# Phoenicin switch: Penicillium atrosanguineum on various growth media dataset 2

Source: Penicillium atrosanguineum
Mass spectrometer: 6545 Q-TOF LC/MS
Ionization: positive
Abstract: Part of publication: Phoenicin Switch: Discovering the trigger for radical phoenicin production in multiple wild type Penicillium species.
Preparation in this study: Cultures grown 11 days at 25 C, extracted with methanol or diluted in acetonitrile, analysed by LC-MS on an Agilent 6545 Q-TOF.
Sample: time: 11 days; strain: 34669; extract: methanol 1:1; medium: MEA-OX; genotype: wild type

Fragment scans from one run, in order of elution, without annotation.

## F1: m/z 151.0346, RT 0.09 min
<peaks>
122.9484  82
110.0436  13
110.0078  999
109.9599  73
82.0143  22
68.9817  370
68.9325  47
67.0537  22
66.0181  437
</peaks>

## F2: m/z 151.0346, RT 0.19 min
<peaks>
122.9475  46
110.0612  49
110.0080  999
108.9610  33
85.0268  14
84.9583  27
82.0116  31
72.9375  23
68.9815  371
66.0175  144
</peaks>

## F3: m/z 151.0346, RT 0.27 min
<peaks>
123.0446  25
122.9488  119
110.0078  999
97.0302  20
92.9448  17
77.9440  25
69.0904  16
68.9814  437
66.0732  18
66.0178  423
</peaks>

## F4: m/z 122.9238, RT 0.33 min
<peaks>
93.0437  205
81.9371  733
55.9344  999
</peaks>

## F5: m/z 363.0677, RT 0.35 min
<peaks>
363.0669  999
345.1709  449
304.0931  607
255.0807  262
233.8954  396
226.0666  437
210.0814  557
199.0226  251
196.9558  338
145.0172  302
</peaks>

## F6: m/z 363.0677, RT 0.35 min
<peaks>
201.1228  775
183.1127  581
163.0732  455
148.1008  449
140.0665  704
131.0888  476
117.0545  456
87.0988  962
84.0811  703
66.9850  999
</peaks>

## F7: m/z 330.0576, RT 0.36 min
<peaks>
330.0564  999
312.0446  376
266.1432  169
213.1055  89
180.0852  220
166.9843  134
158.8678  272
156.0810  225
130.0850  290
84.0775  431
</peaks>

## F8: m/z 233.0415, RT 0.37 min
<peaks>
233.0430  999
215.1689  141
215.1400  699
215.0372  826
191.9890  337
123.0945  151
</peaks>

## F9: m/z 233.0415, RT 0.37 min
<peaks>
118.0887  378
96.9488  596
84.0808  999
72.0449  650
</peaks>

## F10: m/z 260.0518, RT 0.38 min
<peaks>
260.0538  999
245.1398  121
225.0890  132
218.9420  265
184.9902  122
140.0903  128
128.9485  392
117.9314  174
112.0743  117
84.0803  231
</peaks>

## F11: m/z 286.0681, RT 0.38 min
<peaks>
286.0682  999
269.1356  20
242.0483  14
206.0656  17
165.0028  43
155.0744  35
153.1052  5
139.9146  41
130.0852  26
111.9674  6
</peaks>

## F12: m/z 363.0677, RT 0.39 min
<peaks>
363.0677  999
355.0384  453
345.1382  254
321.9140  271
317.0569  210
304.0918  332
273.0966  210
271.0791  402
210.0778  220
57.0331  377
</peaks>

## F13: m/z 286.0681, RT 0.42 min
<peaks>
286.0678  999
268.1105  34
268.0814  38
268.0600  33
244.9164  20
240.1334  49
153.0677  16
143.1171  16
141.0655  17
53.0372  22
</peaks>

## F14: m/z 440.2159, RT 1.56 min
<peaks>
440.2171  999
376.1569  16
325.1845  17
303.1575  130
275.0475  16
269.0107  22
189.9280  13
166.0963  203
110.0716  38
70.0647  17
</peaks>

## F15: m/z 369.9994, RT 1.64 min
<peaks>
244.9877  789
228.9940  692
225.0396  387
216.9570  735
200.9978  356
188.9630  798
185.0067  361
170.9884  999
153.0705  328
84.0803  340
</peaks>

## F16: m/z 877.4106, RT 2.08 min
<peaks>
877.4090  999
609.2726  800
593.2778  552
593.2414  113
591.2602  209
575.2665  545
325.1348  207
307.1251  550
291.1306  215
267.1317  74
</peaks>

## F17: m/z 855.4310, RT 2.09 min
<peaks>
855.4324  999
837.4222  302
743.3809  590
587.2922  127
571.2964  275
569.2808  205
553.2860  338
287.1596  129
285.1436  295
269.1498  279
</peaks>

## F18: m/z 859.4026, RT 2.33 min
<peaks>
859.4035  999
592.2675  21
591.2609  222
576.2706  16
575.2659  486
307.1250  261
291.1308  97
279.0912  18
180.0614  17
136.0345  14
</peaks>

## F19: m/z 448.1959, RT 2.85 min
<peaks>
374.1559  382
348.1077  690
317.0911  999
316.0813  548
289.0938  460
289.0710  908
278.1047  442
274.0800  420
261.0780  474
106.0378  423
</peaks>

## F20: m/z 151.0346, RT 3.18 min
<peaks>
110.0079  999
109.9598  84
69.9832  23
68.9815  454
68.9350  37
66.0179  691
</peaks>
